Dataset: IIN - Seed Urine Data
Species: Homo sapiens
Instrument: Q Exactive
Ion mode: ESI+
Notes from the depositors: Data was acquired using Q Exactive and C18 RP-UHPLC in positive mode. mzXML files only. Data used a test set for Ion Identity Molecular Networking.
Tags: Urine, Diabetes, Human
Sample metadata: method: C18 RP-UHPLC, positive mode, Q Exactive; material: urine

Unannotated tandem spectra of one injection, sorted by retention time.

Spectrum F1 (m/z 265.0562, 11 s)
m/z       RA
-------------------
61.0401   63
84.9597   173
98.9866   62
101.9861  43
102.9701  46
116.9971  76
130.0499  60
135.0077  73
144.9919  375
163.0025  999
177.9671  64
181.0130  109
205.0244  113

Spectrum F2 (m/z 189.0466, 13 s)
m/z       RA
-------------------
101.0194  44
118.0459  69
119.0300  347
129.0141  77
137.0405  183
147.0248  999
148.0258  73
161.0517  201
165.0354  236
179.0622  98

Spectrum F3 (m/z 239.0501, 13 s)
m/z       RA
-------------------
84.9597   70
118.0459  59
136.9961  132
143.0410  49
155.0068  164
161.0519  999
162.0531  70
179.0179  445
179.0623  527
192.9843  93
197.0284  562
234.9610  58

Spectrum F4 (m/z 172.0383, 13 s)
m/z       RA
-------------------
103.0170  64
119.0300  105
120.0310  302
121.0275  621
130.0163  103
131.0115  69
137.0406  60
138.0415  179
139.0380  358
147.0249  84
148.0260  479
149.0222  999
166.0366  143
167.0328  287

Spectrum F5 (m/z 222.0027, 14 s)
m/z       RA
-------------------
119.0300  135
137.0406  80
155.9905  100
156.9747  59
164.9195  656
174.0013  42
179.9905  64
180.9846  71
197.9917  63
198.9971  999
199.9993  59
217.0087  376

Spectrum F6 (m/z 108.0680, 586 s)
m/z       RA
-------------------
68.0496   222
108.0681  999
